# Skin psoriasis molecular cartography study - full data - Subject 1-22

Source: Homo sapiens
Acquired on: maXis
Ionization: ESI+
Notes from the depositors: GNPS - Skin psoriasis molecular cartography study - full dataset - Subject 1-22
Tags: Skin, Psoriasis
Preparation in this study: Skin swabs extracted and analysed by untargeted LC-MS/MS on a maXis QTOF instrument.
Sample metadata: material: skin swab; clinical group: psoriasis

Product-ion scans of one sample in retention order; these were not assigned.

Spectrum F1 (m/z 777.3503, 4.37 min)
- major [> 50 %]: 777.3522
- minor [≤ 10 %]: 147.0451 / 159.0818 / 161.0589 / 177.1119 / 411.2043 / 447.1819 / 473.1961 / 531.0190 / 543.2386 / 546.2542 / 603.9703 / 689.3204 / 693.9898

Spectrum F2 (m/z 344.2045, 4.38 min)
- major [> 50 %]: 193.0850
- moderate [10–50 %]: 163.0731 / 179.0700 / 191.0704 / 194.1073 / 202.8938 / 220.8420 / 237.1135 / 243.1220 / 317.2020 / 327.1806 / 342.2907
- minor [≤ 10 %]: 152.0073 / 153.0858

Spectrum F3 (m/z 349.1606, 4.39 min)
- major [> 50 %]: 349.1603
- moderate [10–50 %]: 333.2076
- minor [≤ 10 %]: 163.0049 / 191.1022 / 207.0896 / 248.0073 / 307.1179 / 309.1272 / 313.1119 / 329.1232 / 332.1890 / 333.3050 / 347.1878

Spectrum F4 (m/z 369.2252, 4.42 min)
- major [> 50 %]: 369.2223
- minor [≤ 10 %]: 83.0895 / 158.0846 / 175.0813 / 191.0746 / 203.0808 / 223.0940 / 278.2267 / 297.1355 / 297.9926 / 309.9468 / 325.0911 / 362.9278 / 367.1700

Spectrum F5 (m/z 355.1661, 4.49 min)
- major [> 50 %]: 137.0601 / 177.0898 / 179.0703
- moderate [10–50 %]: 178.0941 / 293.2468
- minor [≤ 10 %]: 138.1118 / 151.0741 / 163.0780 / 164.0789 / 180.0732 / 257.0771 / 282.1172 / 296.0535 / 353.2128

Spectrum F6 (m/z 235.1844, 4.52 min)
- major [> 50 %]: 86.0970
- moderate [10–50 %]: 87.0986 / 210.9548
- minor [≤ 10 %]: 111.0379 / 149.0929 / 217.1059

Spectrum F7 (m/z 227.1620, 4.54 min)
- major [> 50 %]: 227.1612
- moderate [10–50 %]: 81.0670 / 121.1014 / 161.9765 / 186.9511 / 186.9955 / 193.1597 / 204.0172 / 211.1605 / 219.0779

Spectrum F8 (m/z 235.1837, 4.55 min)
- major [> 50 %]: 235.1811
- moderate [10–50 %]: 86.0971
- minor [≤ 10 %]: 84.7801 / 217.1093

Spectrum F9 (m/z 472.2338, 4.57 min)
- major [> 50 %]: 472.2338
- moderate [10–50 %]: 137.0580 / 336.1765
- minor [≤ 10 %]: 107.0647 / 152.0740 / 165.0480 / 222.9455 / 255.0544 / 284.1417 / 333.0411 / 337.1815 / 338.1822 / 387.1630 / 426.2198

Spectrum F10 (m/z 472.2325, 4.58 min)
- major [> 50 %]: 472.2353
- moderate [10–50 %]: 137.0596 / 336.1801
- minor [≤ 10 %]: 89.0509 / 158.1206 / 159.0423 / 164.0792 / 240.0822 / 255.1600 / 290.1744 / 294.1731 / 319.1120 / 393.2002 / 429.1211

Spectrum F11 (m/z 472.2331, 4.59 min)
- major [> 50 %]: 472.2310
- moderate [10–50 %]: 137.0614 / 336.1771
- minor [≤ 10 %]: 112.1150 / 133.0845 / 151.9840 / 158.1202 / 232.1268 / 269.0610 / 290.1724 / 292.9956 / 294.1751 / 319.2351 / 433.0302

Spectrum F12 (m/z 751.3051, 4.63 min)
- major [> 50 %]: 395.1455
- moderate [10–50 %]: 379.1516 / 396.1507
- minor [≤ 10 %]: 137.0598 / 191.0699 / 221.1223 / 356.1528 / 380.1509 / 397.1442 / 428.9977

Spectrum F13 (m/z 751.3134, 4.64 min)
- major [> 50 %]: 379.1497 / 395.1497
- moderate [10–50 %]: 396.1513
- minor [≤ 10 %]: 111.0794 / 177.1113 / 181.0848 / 193.1271 / 234.1329 / 380.1552 / 394.1353 / 397.1378 / 397.1670 / 508.2409 / 716.1684

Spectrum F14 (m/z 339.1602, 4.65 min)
- major [> 50 %]: 163.0754
- moderate [10–50 %]: 164.0774
- minor [≤ 10 %]: 103.0561 / 137.0267 / 137.0605 / 146.9513 / 205.0819 / 263.1217 / 301.0324 / 321.1680 / 337.1698

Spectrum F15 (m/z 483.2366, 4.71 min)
- major [> 50 %]: 483.2366
- minor [≤ 10 %]: 89.0564 / 124.0360 / 207.0118 / 270.1574 / 293.1098 / 299.1920 / 303.0595 / 321.2485 / 367.2205 / 397.1537 / 415.1136 / 445.0701 / 465.2596

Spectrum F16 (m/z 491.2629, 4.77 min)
- major [> 50 %]: 163.0763
- moderate [10–50 %]: 137.0594 / 179.0685
- minor [≤ 10 %]: 103.0558 / 117.0897 / 135.1001 / 164.0780 / 207.1047 / 339.1590 / 357.1788

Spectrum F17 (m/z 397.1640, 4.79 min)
- major [> 50 %]: 179.0712
- moderate [10–50 %]: 137.0587 / 177.0919 / 395.1473 / 397.1669
- minor [≤ 10 %]: 97.1006 / 145.0639 / 163.0725 / 178.0942 / 180.0822 / 221.0836 / 223.0916 / 304.0634 / 313.1990

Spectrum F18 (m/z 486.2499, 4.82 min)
- major [> 50 %]: 486.2491
- moderate [10–50 %]: 137.0598 / 172.1333 / 217.1037
- minor [≤ 10 %]: 105.0703 / 173.0783 / 251.0594 / 262.1393 / 262.1771 / 308.1842 / 323.1620 / 350.1953 / 440.2402 / 441.1551

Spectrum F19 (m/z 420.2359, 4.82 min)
- major [> 50 %]: 137.0611 / 163.0744
- moderate [10–50 %]: 164.0811
- minor [≤ 10 %]: 95.0847 / 105.0762 / 138.0672 / 139.0681 / 191.0770 / 192.1029 / 194.0551 / 207.1028 / 323.1160 / 358.1782 / 403.2027

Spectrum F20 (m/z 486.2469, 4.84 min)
- major [> 50 %]: 486.2508
- moderate [10–50 %]: 105.0723 / 137.0594 / 172.1324 / 179.0730 / 267.1209 / 308.1942 / 350.2031
- minor [≤ 10 %]: 138.0627 / 290.1701 / 305.1639 / 309.1797 / 419.2925 / 440.2525

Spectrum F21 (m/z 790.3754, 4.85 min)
- major [> 50 %]: 387.1798
- moderate [10–50 %]: 105.0709 / 121.0674 / 267.1230 / 388.1837 / 404.2031 / 409.1622
- minor [≤ 10 %]: 106.0794 / 122.0724 / 147.0660 / 369.1707 / 389.1821 / 405.2137 / 406.2194

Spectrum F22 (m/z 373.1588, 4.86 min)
- major [> 50 %]: 137.0591 / 177.0905 / 179.0695
- moderate [10–50 %]: 163.0779 / 313.1042 / 355.1526
- minor [≤ 10 %]: 94.0434 / 138.0630 / 151.0683 / 220.0038 / 258.1235 / 271.1004 / 371.1479 / 373.1576

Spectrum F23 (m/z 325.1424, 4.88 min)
- major [> 50 %]: 107.0479 / 163.0705
- moderate [10–50 %]: 113.0561 / 177.0935 / 261.1905 / 272.9803 / 309.2317
- minor [≤ 10 %]: 149.0591 / 323.2059

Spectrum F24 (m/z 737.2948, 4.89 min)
- major [> 50 %]: 395.1467
- moderate [10–50 %]: 365.1411 / 393.1188 / 396.1494 / 397.1489 / 409.1632
- minor [≤ 10 %]: 117.1004 / 174.9795 / 249.1364 / 251.1282 / 267.1852 / 281.1368 / 317.2197 / 366.1392

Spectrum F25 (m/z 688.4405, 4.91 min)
- major [> 50 %]: 316.2837
- moderate [10–50 %]: 250.2564 / 280.2632 / 298.2741 / 317.2878
- minor [≤ 10 %]: 197.1915 / 219.2116 / 251.2566 / 278.2488 / 281.1659 / 281.2660 / 293.0656 / 299.2744 / 317.1443

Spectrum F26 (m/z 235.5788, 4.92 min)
- major [> 50 %]: 86.0960
- moderate [10–50 %]: 178.9819 / 183.9002 / 201.9981 / 218.9880 / 219.0913

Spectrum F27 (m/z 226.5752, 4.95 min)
- major [> 50 %]: 137.0582
- moderate [10–50 %]: 181.1558 / 201.9885 / 209.2015
- minor [≤ 10 %]: 211.0228

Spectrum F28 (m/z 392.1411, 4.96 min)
- major [> 50 %]: 137.0608 / 355.1574
- moderate [10–50 %]: 177.0927 / 178.0946 / 179.0685 / 180.0751 / 356.1574 / 373.1708
- minor [≤ 10 %]: 138.0646 / 163.0792 / 275.0630 / 293.0685 / 311.0855 / 315.0720

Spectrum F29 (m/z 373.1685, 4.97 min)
- major [> 50 %]: 137.0604
- moderate [10–50 %]: 177.0922 / 179.0716 / 355.1567
- minor [≤ 10 %]: 138.0640 / 163.0779 / 178.0960 / 180.0728 / 231.1023 / 356.1568

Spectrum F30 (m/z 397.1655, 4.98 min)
- major [> 50 %]: 395.1462
- moderate [10–50 %]: 137.0598 / 397.1614
- minor [≤ 10 %]: 109.1024 / 138.0669 / 179.0702 / 279.1833

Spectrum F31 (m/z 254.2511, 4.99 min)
- major [> 50 %]: 254.2514
- moderate [10–50 %]: 107.0887 / 139.1109 / 159.1178 / 209.1286 / 224.2336 / 233.0327
- minor [≤ 10 %]: 149.1977 / 223.9921

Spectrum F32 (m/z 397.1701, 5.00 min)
- major [> 50 %]: 137.0593 / 395.1455
- moderate [10–50 %]: 179.0698
- minor [≤ 10 %]: 138.0656 / 151.0734 / 181.0867 / 210.2052 / 311.1394 / 327.2349 / 379.2855 / 395.2379

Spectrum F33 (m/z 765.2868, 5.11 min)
- major [> 50 %]: 765.2880
- moderate [10–50 %]: 395.1451 / 515.1725
- minor [≤ 10 %]: 177.1082 / 223.1271 / 223.1631 / 265.1724 / 316.1132 / 379.1555 / 396.1392 / 500.2739 / 513.2812 / 575.1742 / 763.3123

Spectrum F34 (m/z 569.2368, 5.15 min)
- major [> 50 %]: 569.2388
- moderate [10–50 %]: 133.0872 / 177.1161
- minor [≤ 10 %]: 87.0461 / 99.0752 / 134.0886 / 155.0954 / 157.0849 / 217.1087 / 221.1333 / 345.1354 / 349.9836 / 528.3245 / 554.3984

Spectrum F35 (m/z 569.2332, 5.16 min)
- major [> 50 %]: 569.2374
- moderate [10–50 %]: 133.0858
- minor [≤ 10 %]: 115.0790 / 155.0735 / 167.0726 / 241.1507 / 283.1828 / 303.1523 / 346.1595 / 395.0132 / 397.0743 / 409.2306 / 451.1218 / 511.0945

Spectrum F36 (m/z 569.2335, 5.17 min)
- major [> 50 %]: 569.2363
- moderate [10–50 %]: 567.3339
- minor [≤ 10 %]: 89.0620 / 239.1517 / 245.1284 / 267.1841 / 300.0857 / 307.1273 / 346.1348 / 359.2350 / 377.1307 / 411.9843 / 489.3080 / 518.0527

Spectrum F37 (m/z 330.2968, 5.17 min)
- major [> 50 %]: 294.2795
- moderate [10–50 %]: 109.1021 / 189.1140 / 193.0306 / 198.2257 / 209.1219 / 264.2798 / 274.2512 / 289.1376 / 292.2621 / 295.2903 / 312.2543 / 312.2894 / 330.2984

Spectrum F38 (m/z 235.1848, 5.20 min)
- major [> 50 %]: 86.0961
- moderate [10–50 %]: 162.0434 / 179.0096 / 211.1650 / 228.0051
- minor [≤ 10 %]: 213.9427

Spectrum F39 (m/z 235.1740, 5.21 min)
- major [> 50 %]: 86.0945
- moderate [10–50 %]: 87.1014 / 99.0770 / 121.0975 / 197.0180 / 199.1634 / 217.1018

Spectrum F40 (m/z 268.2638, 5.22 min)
- major [> 50 %]: 268.2613
- moderate [10–50 %]: 95.0859 / 135.0894 / 140.0458 / 236.9734 / 238.2482
- minor [≤ 10 %]: 119.0559 / 250.2455 / 251.2526

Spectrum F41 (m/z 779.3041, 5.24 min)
- major [> 50 %]: 779.3021
- moderate [10–50 %]: 437.1955
- minor [≤ 10 %]: 137.0596 / 163.0760 / 177.0915 / 179.0687 / 356.1612 / 367.1583 / 373.1665 / 395.1519 / 407.1449 / 438.2031 / 453.1311 / 777.3417

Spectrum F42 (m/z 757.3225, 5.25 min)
- major [> 50 %]: 179.0718 / 355.1551 / 367.1556 / 373.1649
- moderate [10–50 %]: 137.0621 / 163.0762 / 177.0906 / 180.0747 / 356.1564 / 374.1630 / 385.1653
- minor [≤ 10 %]: 261.1120 / 386.1735 / 437.1919

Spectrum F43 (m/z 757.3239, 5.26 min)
- major [> 50 %]: 137.0596 / 179.0711 / 355.1513 / 373.1654 / 385.1681
- moderate [10–50 %]: 138.0625 / 163.0720 / 177.0911 / 180.0758 / 189.0914 / 367.1550 / 374.1686
- minor [≤ 10 %]: 356.1605 / 386.1732

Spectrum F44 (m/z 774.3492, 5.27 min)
- major [> 50 %]: 179.0717
- moderate [10–50 %]: 137.0619 / 177.0921 / 355.1550 / 367.1547 / 373.1640 / 374.1675 / 385.1701 / 386.1636 / 774.3551
- minor [≤ 10 %]: 177.1145 / 180.0749 / 189.0896 / 437.1924

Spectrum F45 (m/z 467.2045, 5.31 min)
- major [> 50 %]: 467.2062
- moderate [10–50 %]: 177.1126 / 369.2472 / 409.1682 / 437.0015
- minor [≤ 10 %]: 356.2854 / 385.0517 / 398.1117 / 405.0966 / 410.1773 / 435.2258 / 465.2905

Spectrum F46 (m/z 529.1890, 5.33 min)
- major [> 50 %]: 529.1915
- moderate [10–50 %]: 271.0801 / 281.0982 / 299.1158
- minor [≤ 10 %]: 89.0581 / 177.1160 / 216.0833 / 228.1073 / 269.1609 / 283.1783 / 441.1349 / 455.1557 / 473.1177 / 499.0409

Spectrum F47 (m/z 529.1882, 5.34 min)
- major [> 50 %]: 529.1860
- moderate [10–50 %]: 271.0772 / 281.1001
- minor [≤ 10 %]: 133.0879 / 157.0849 / 177.1163 / 277.1325 / 282.1047 / 285.0208 / 299.1036 / 315.2071 / 353.2197 / 369.2336 / 501.1518

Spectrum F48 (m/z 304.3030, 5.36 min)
- major [> 50 %]: 91.0554 / 136.1110
- moderate [10–50 %]: 92.0548 / 100.1152 / 138.0259 / 167.0837 / 212.2332 / 287.2200 / 302.2933

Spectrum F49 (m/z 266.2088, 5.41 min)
- major [> 50 %]: 266.2125
- moderate [10–50 %]: 83.0846
- minor [≤ 10 %]: 95.0909 / 154.0316

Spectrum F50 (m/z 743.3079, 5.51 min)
- major [> 50 %]: 531.2046
- moderate [10–50 %]: 179.0723 / 271.0942 / 301.1089 / 313.1090 / 353.1378 / 354.1470 / 355.1230 / 356.1219 / 532.2069 / 549.2094 / 725.2831
- minor [≤ 10 %]: 272.0994 / 281.0800

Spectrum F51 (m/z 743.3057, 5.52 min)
- major [> 50 %]: 531.2059
- moderate [10–50 %]: 179.0727 / 271.0996 / 301.1051 / 313.1111 / 314.1175 / 353.1352 / 355.1141 / 532.2058 / 549.2181 / 550.2139 / 725.3042
- minor [≤ 10 %]: 279.1001 / 547.2275

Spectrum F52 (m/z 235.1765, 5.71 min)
- major [> 50 %]: 235.1795
- moderate [10–50 %]: 86.0970
- minor [≤ 10 %]: 87.0976 / 149.0574 / 217.9635 / 218.1128 / 229.9965

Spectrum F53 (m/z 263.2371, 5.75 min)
- major [> 50 %]: 263.2396
- moderate [10–50 %]: 95.0846 / 120.0887 / 160.0570 / 163.1503 / 245.2331
- minor [≤ 10 %]: 180.1741

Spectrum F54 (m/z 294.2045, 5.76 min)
- major [> 50 %]: 294.2035
- moderate [10–50 %]: 184.1779 / 221.1156 / 259.1696
- minor [≤ 10 %]: 112.0296 / 115.9973 / 204.0572 / 255.0892

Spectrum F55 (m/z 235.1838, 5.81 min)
- major [> 50 %]: 235.1805
- moderate [10–50 %]: 86.0975
- minor [≤ 10 %]: 125.0313 / 137.9653 / 152.9780 / 159.1057 / 194.9442 / 210.9510 / 217.1105

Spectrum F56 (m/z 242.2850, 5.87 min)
- major [> 50 %]: 242.2873
- minor [≤ 10 %]: 165.1259 / 171.9415 / 171.9781

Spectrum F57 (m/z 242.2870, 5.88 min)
- major [> 50 %]: 233.0887

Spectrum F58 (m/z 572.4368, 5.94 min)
- major [> 50 %]: 133.0843 / 572.4371
- moderate [10–50 %]: 160.1298 / 175.0742 / 178.1121 / 184.0752 / 199.0940 / 203.1073 / 230.1210 / 283.1749 / 442.2679 / 527.3490 / 555.4000 / 556.4110

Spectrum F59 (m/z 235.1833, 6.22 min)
- major [> 50 %]: 235.1810
- moderate [10–50 %]: 86.0961
- minor [≤ 10 %]: 120.0535 / 212.9570 / 217.0438

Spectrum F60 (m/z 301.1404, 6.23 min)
- major [> 50 %]: 301.1366
- moderate [10–50 %]: 110.1007 / 125.1266 / 170.1541 / 265.2559
- minor [≤ 10 %]: 259.2184 / 267.2226 / 282.2803

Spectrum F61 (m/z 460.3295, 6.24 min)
- major [> 50 %]: 130.0526 / 204.0921 / 313.2798 / 442.3123
- moderate [10–50 %]: 84.0421 / 102.0510 / 109.1002 / 131.0516 / 153.0921 / 158.0804 / 177.1154 / 205.0874 / 309.1960 / 368.2745

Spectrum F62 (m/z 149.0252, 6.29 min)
- major [> 50 %]: 149.0231

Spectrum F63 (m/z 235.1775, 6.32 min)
- major [> 50 %]: 86.0984
- moderate [10–50 %]: 87.0997 / 123.1179 / 151.1523 / 190.1593

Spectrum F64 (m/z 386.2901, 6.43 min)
- major [> 50 %]: 130.0508 / 148.0614
- moderate [10–50 %]: 84.0436 / 91.0521 / 97.0628 / 102.0400 / 102.0573 / 131.0525 / 163.1541 / 275.0740 / 340.2937 / 368.3231
- minor [≤ 10 %]: 149.0615 / 368.2954

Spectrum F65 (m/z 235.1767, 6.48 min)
- major [> 50 %]: 235.1803
- moderate [10–50 %]: 86.0967
- minor [≤ 10 %]: 163.1476 / 190.0149 / 217.1144

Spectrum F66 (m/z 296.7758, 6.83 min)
- major [> 50 %]: 197.2008 / 198.1849
- moderate [10–50 %]: 170.1901 / 199.1883 / 296.7773
- minor [≤ 10 %]: 107.0926 / 109.0991 / 111.0832 / 125.1332 / 180.1731 / 181.1608 / 200.2010 / 215.2086 / 295.1572

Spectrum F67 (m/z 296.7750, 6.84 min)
- major [> 50 %]: 198.1855
- moderate [10–50 %]: 170.1914 / 197.2010 / 199.1856 / 296.7751
- minor [≤ 10 %]: 97.1049 / 110.0955 / 124.1116 / 139.1515 / 164.1496 / 181.1581 / 200.1937 / 216.1913 / 269.2400

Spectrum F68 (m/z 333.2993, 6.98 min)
- major [> 50 %]: 89.0612 / 151.0976 / 333.3041
- moderate [10–50 %]: 91.0734 / 99.1156 / 107.0726 / 133.0841 / 141.1638 / 183.2142 / 267.0846 / 290.1099
- minor [≤ 10 %]: 111.1133

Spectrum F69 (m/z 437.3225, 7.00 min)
- major [> 50 %]: 437.3203
- moderate [10–50 %]: 421.3531
- minor [≤ 10 %]: 117.0909 / 133.0872 / 134.0883 / 151.0929 / 240.1592 / 309.2839 / 315.2763 / 323.2317 / 339.2892 / 365.2034 / 400.3168 / 420.2442

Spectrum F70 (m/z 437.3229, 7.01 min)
- major [> 50 %]: 437.3203
- moderate [10–50 %]: 170.0405
- minor [≤ 10 %]: 177.1086 / 257.2439 / 263.2398 / 271.7486 / 287.1097 / 339.2786 / 364.3224 / 381.1835 / 392.2761 / 394.1905 / 421.3535 / 435.3055

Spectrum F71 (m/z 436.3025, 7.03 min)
- major [> 50 %]: 436.2994
- moderate [10–50 %]: 121.0305 / 170.0411 / 187.0329 / 339.2876 / 417.9175
- minor [≤ 10 %]: 197.0750 / 221.1089 / 302.2878 / 309.1916 / 327.2885 / 415.3317 / 421.3498 / 433.7362

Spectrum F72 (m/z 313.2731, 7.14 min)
- major [> 50 %]: 313.2770
- minor [≤ 10 %]: 85.0984 / 133.0898 / 187.1659 / 253.2531 / 268.1881 / 304.1047 / 305.1259

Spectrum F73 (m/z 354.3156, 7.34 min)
- major [> 50 %]: 331.2998 / 354.3167
- moderate [10–50 %]: 113.0787 / 118.0775 / 131.0912 / 249.2199 / 295.2869 / 313.2973 / 315.2956 / 332.3073
- minor [≤ 10 %]: 212.1436 / 245.2309 / 330.2965 / 331.3525

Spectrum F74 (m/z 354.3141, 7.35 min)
- major [> 50 %]: 331.2993 / 354.3169
- moderate [10–50 %]: 147.0833 / 261.2226 / 286.0043 / 313.2949 / 332.3170 / 333.3016
- minor [≤ 10 %]: 97.0463 / 117.0732 / 123.0909 / 295.2821 / 331.2469 / 349.3057

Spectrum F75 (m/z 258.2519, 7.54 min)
- major [> 50 %]: 258.2511
- moderate [10–50 %]: 83.0510 / 101.0608 / 111.0813 / 115.0742 / 149.0427 / 177.1600 / 187.1664 / 195.1773 / 213.9716 / 237.2158 / 242.2055

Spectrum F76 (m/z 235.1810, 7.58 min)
- major [> 50 %]: 235.1805
- moderate [10–50 %]: 86.0963

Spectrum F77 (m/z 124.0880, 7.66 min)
- major [> 50 %]: 124.0870
- moderate [10–50 %]: 124.0377
- minor [≤ 10 %]: 123.0904

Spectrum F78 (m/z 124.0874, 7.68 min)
- major [> 50 %]: 124.0879
- moderate [10–50 %]: 124.0395
- minor [≤ 10 %]: 123.0908 / 123.9702

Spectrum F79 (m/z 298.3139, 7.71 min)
- major [> 50 %]: 298.3122
- moderate [10–50 %]: 256.2631
- minor [≤ 10 %]: 107.0866 / 139.1503 / 143.0996 / 171.0970 / 214.1559 / 257.2493 / 257.2736 / 258.2495 / 282.1005 / 282.1377 / 282.2723

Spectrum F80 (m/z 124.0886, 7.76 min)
- major [> 50 %]: 124.0875
- minor [≤ 10 %]: 106.2021

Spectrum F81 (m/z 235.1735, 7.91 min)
- major [> 50 %]: 86.0976
- moderate [10–50 %]: 86.0310 / 152.0757 / 193.0598 / 217.1655

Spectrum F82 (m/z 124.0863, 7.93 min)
- major [> 50 %]: 124.0879
- moderate [10–50 %]: 124.0387
- minor [≤ 10 %]: 123.0896 / 123.9637

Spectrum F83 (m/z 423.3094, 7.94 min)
- major [> 50 %]: 423.3047
- moderate [10–50 %]: 190.1727 / 237.1121 / 295.2504 / 311.0729 / 320.3086 / 366.1316 / 405.2216
- minor [≤ 10 %]: 211.9604 / 277.1425 / 325.3116 / 343.1345 / 407.2219 / 421.2556

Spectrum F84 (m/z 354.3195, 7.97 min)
- major [> 50 %]: 331.3044 / 354.3200
- moderate [10–50 %]: 313.2939 / 332.2997 / 333.2945
- minor [≤ 10 %]: 99.0655 / 101.0395 / 173.1375 / 184.0654 / 189.0951 / 293.2722 / 295.2857 / 329.2937 / 335.1850

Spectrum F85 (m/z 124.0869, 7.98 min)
- major [> 50 %]: 124.0877
- moderate [10–50 %]: 124.0356
- minor [≤ 10 %]: 123.0870

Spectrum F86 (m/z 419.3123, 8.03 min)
- major [> 50 %]: 419.3120
- moderate [10–50 %]: 175.1480
- minor [≤ 10 %]: 233.1158 / 303.1220 / 375.1901 / 417.3354 / 417.3897

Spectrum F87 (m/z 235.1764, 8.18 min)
- major [> 50 %]: 86.0974
- minor [≤ 10 %]: 87.0980 / 97.8750 / 191.1312

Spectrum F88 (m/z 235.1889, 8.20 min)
- major [> 50 %]: 86.0975
- moderate [10–50 %]: 188.0857 / 190.1025
- minor [≤ 10 %]: 217.1148

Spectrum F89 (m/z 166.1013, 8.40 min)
- major [> 50 %]: 166.0984
- moderate [10–50 %]: 124.0887
- minor [≤ 10 %]: 120.0811 / 125.0697

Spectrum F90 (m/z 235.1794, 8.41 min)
- major [> 50 %]: 235.1813
- moderate [10–50 %]: 86.0968

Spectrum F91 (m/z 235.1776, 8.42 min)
- major [> 50 %]: 235.1809
- moderate [10–50 %]: 86.0973
- minor [≤ 10 %]: 163.1481 / 169.0356
